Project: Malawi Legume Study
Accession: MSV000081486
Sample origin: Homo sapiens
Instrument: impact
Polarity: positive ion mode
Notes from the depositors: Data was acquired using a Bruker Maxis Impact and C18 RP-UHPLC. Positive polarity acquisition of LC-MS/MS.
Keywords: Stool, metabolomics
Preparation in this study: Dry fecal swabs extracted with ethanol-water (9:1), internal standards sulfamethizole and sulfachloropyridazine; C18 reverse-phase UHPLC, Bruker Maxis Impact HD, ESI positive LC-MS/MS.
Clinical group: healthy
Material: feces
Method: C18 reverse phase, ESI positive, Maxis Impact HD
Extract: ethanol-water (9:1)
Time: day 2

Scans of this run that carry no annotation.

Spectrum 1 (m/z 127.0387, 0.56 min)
Peak m/z  Abund [%]
127.0385  100
84.9606   40
109.0264  6
81.0260   6
82.0640   5
84.0011   4

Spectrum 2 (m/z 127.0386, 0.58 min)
Peak m/z  Abund [%]
127.0399  100
84.9596   54
92.0132   8
113.0197  8
100.0755  7

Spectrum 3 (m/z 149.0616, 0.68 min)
Peak m/z  Abund [%]
149.0596  100
84.0434   41
102.0552  18
130.0063  18
104.0084  17
132.0072  10
126.0316  9
147.0497  9
97.9940   8
130.0507  8
122.0195  7
108.9656  7
125.0113  7
131.0557  7
105.0387  6
130.0867  6
98.9984   5
117.0558  5

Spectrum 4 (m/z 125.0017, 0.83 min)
Peak m/z  Abund [%]
84.9598   100
102.9702  10
101.0932  7
108.0413  7
105.9562  6
113.0345  5
113.0537  5
119.0148  5
120.9792  5
122.0226  4
94.0276   4

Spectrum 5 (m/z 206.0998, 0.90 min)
Peak m/z  Abund [%]
188.0721  100
146.0618  24
118.0636  14
189.0754  12
159.0916  10
144.0824  9
143.0741  9
147.0640  7
206.0967  6
132.0800  5
170.0570  3
133.0813  2
160.0977  2
163.0024  2
159.0560  2
179.0829  2
145.0597  2
151.0293  2
192.0877  2
115.0588  2
142.0659  2
114.9691  2

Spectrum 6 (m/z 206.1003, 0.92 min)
Peak m/z  Abund [%]
188.0706  100
146.0604  48
159.0861  11
189.0765  10
118.0614  8
147.0643  6
144.0819  6
132.0801  5
142.0640  5
143.0741  3
181.0528  3
176.9773  2
189.0410  2
160.0954  2
172.1176  2
129.0406  2
176.0599  2
116.0452  2
170.0619  2
117.0517  1
136.0980  1
160.0788  1

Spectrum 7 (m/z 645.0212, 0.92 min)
Peak m/z  Abund [%]
645.0164  100
386.8015  64
448.3575  61
499.9270  52
205.1025  50
455.0869  47
227.0599  45
230.0456  44
467.8879  44
83.0216   42
622.0264  42
390.4245  39
427.8238  39
237.0552  35
585.0054  35
126.0351  32
526.7870  32
526.9220  32
587.0558  32
254.0491  30
406.8799  30
284.9229  29

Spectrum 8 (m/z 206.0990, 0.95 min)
Peak m/z  Abund [%]
188.0710  100
146.0602  33
118.0661  15
144.0784  15
189.0776  13
143.0715  5
159.0922  5
170.0564  5
115.0541  4
142.0669  4
132.0800  4
119.0673  2
105.0318  2
206.0989  2
131.0662  2
181.0110  2
144.0369  2
145.8518  2
187.9754  1
116.9962  1
146.0166  1
164.0880  1

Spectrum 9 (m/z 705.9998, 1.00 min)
Peak m/z  Abund [%]
644.0139  100
645.0130  38
281.9435  12
361.0135  11
644.9163  11
386.9796  10
533.3724  10
644.3798  10
397.8509  9
444.3771  9
662.0179  9
643.1252  9
279.9399  8
464.8958  8
298.3654  8
188.0707  8
546.1688  8
565.0992  8
643.9089  8
474.3422  7
595.7554  7
413.9198  7

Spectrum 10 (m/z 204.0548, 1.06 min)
Peak m/z  Abund [%]
188.0705  100
146.0624  32
189.0717  19
117.0567  13
130.0681  13
159.0895  13
144.0764  12
118.0648  11
188.9941  11
192.0444  11
126.0545  10
130.9819  10
144.1069  9
198.9615  9
160.0471  9
147.0384  8
150.0436  8
173.0571  8
143.9934  8
115.0753  8
132.0797  8
198.1237  8

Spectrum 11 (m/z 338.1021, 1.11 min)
Peak m/z  Abund [%]
130.0628  100
131.0612  38
249.0620  26
115.9595  22
227.1645  22
113.0730  21
145.0771  20
295.0260  20
333.2275  20
207.9376  20
144.9910  18
130.0305  17
273.0191  16
141.0987  15
244.0347  15
327.9005  15
203.0792  14
176.9220  13
297.9348  13
157.0928  13
236.9508  13
330.9846  13

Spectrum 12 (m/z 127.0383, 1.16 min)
Peak m/z  Abund [%]
127.0389  100
84.9585   34
81.0701   6
86.9547   6

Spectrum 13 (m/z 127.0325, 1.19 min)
Peak m/z  Abund [%]
84.9589   100
122.0170  19
82.0685   13
85.0460   11
102.9717  11
81.0749   10
94.0012   8
109.0292  7

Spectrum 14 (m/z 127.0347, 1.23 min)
Peak m/z  Abund [%]
84.9595   100
102.9711  26
109.0299  22
120.9832  12

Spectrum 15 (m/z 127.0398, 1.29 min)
Peak m/z  Abund [%]
127.0389  100
84.9577   32
102.9688  6
82.0579   6
109.0119  5
109.0243  5
120.9834  5
85.9596   4
103.0343  4
81.0334   4

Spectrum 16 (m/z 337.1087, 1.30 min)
Peak m/z  Abund [%]
292.9409  100
177.0057  90
317.8690  87
240.2132  83
233.0381  80
154.9424  73
320.8907  67
214.0379  63
255.0016  60
264.0063  60
117.0243  57
219.0177  57

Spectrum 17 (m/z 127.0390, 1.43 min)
Peak m/z  Abund [%]
127.0398  100
84.9602   45
120.9820  6
102.9703  5
100.0208  4
102.0114  4

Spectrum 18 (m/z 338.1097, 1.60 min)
Peak m/z  Abund [%]
338.1054  100
326.0443  42
130.0639  28
171.0650  20
267.0459  17
264.0321  16
301.1052  16
297.1175  15
315.0044  15
207.1111  13
200.0384  13
273.0151  13
277.0335  12
313.9785  11
320.1062  11
331.2154  11
254.0334  11
275.0385  11
279.0084  11
281.9930  11
282.0317  10
289.1681  9

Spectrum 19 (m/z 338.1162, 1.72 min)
Peak m/z  Abund [%]
338.1147  100
130.0634  63
210.0229  32
146.0558  21
259.9945  21
193.1216  20
229.0712  19
272.0310  17
224.0562  16
233.0806  16
242.9900  16
331.1316  16
201.0049  15
328.8176  14
164.9638  14
286.0149  14
128.1056  13
142.9998  13
275.9698  13
331.9770  13
334.8552  13
336.1030  12

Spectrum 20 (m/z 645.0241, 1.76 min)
Peak m/z  Abund [%]
622.0474  100
589.1925  92
464.7950  89
176.0432  84
352.9345  82
557.1120  76
226.9486  74
246.9180  71
367.9193  71
384.9439  71
414.9391  71
424.8058  71
261.9737  66
319.0164  66
474.0806  66
609.2471  66
127.0357  63
539.9937  61
618.5687  61
360.9004  58
438.2589  58
470.4291  58

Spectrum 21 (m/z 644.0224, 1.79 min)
Peak m/z  Abund [%]
641.0031  100
579.2017  73
412.7872  52
267.9404  49
530.9536  49
545.9045  48
298.9301  46
247.9620  43
194.9028  42
465.5574  42
490.2100  42
602.0187  42
283.1746  40
430.2269  40
447.9562  37
510.6860  37
485.2790  36
582.0226  36
244.1224  34
432.9541  34
519.6210  34
534.5073  34

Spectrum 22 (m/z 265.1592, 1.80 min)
Peak m/z  Abund [%]
177.0543  100
130.0473  19
199.9605  12
116.0694  11
178.0578  10
208.9224  10
123.0774  9
252.9666  9
84.0429   8
172.9887  8
125.9890  8
171.9861  8
129.0650  7
117.0328  7
242.8774  7
249.1045  7
150.0625  7
179.0657  7
106.0620  6
246.9242  6
125.9547  6
216.1227  6

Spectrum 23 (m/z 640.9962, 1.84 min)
Peak m/z  Abund [%]
402.4094  100
599.9377  100
473.0914  95
358.9709  85
443.4324  83
336.9615  80
602.0344  78
436.3629  76
426.5039  73
490.9915  68
478.3339  66
177.0564  59
309.9543  59
354.8810  59
586.7540  59
366.1796  56
470.0055  56
510.3957  56
210.8938  54
391.1409  54
555.8473  54
544.9216  51

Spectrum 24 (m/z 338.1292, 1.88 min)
Peak m/z  Abund [%]
130.0678  100
335.1108  44
269.1009  35
127.9802  33
151.1104  32
207.1098  32
235.0093  32
310.9010  31
329.1612  31
146.0641  29
176.0763  28
101.0215  27
143.0186  26
158.0107  26
162.9944  26
173.1361  26
209.0930  26
98.9717   24
211.1071  24
224.9835  23
233.0307  23
331.2118  23

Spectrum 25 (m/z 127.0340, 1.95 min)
Peak m/z  Abund [%]
84.9601   100
102.9696  48
98.9447   11
105.0667  9
120.9861  8

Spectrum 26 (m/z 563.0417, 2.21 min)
Peak m/z  Abund [%]
293.0098  100
295.0063  17
294.0179  14
292.9488  12
420.0005  12
156.0103  11
524.0965  10
357.2199  10
313.9632  9
471.1485  9
496.3921  9
215.0197  9
271.0109  9
243.0247  8
350.0626  8
365.1300  8
389.9806  8
533.0937  8
369.9969  8
435.6648  8
393.8624  8
397.9185  8

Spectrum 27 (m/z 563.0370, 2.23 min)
Peak m/z  Abund [%]
293.0152  100
294.0149  16
311.0265  14
295.0233  7
271.0295  7
294.9971  7
313.0136  4
157.1389  4
415.9944  4
344.9997  3
521.1462  3
409.8250  3
401.1316  3
224.0641  3
312.0202  3
235.7971  3
346.1584  3
211.0411  3
349.9587  3
422.5204  3
371.9768  3
443.7716  2

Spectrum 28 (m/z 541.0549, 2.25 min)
Peak m/z  Abund [%]
271.0332  100
156.0113  60
272.0337  26
273.0311  14
496.4808  9
108.0429  8
270.2910  7
133.0646  7
470.4661  7
143.1098  6
360.2011  6
449.0033  6
270.9745  6
396.1025  6
404.1842  6
432.4850  6
181.0518  6
326.9909  6
377.1205  6
428.4640  5
504.0262  5
538.2366  5

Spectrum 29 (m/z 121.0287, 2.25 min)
Peak m/z  Abund [%]
121.0285  100
107.0219  20
115.0042  11
95.0087   7
96.9942   6
92.0465   6

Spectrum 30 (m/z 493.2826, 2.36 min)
Peak m/z  Abund [%]
493.2765  100
265.0858  15
251.0723  12
214.1987  10
293.0711  10
155.1165  8
365.4377  7
203.1138  7
322.1443  6
491.2612  6
361.8816  6
147.1147  5
155.9874  5
279.9233  5
348.1174  5
247.9310  5
131.0648  5
347.8741  5
132.0790  5
202.8068  5
387.0386  5
450.9989  5
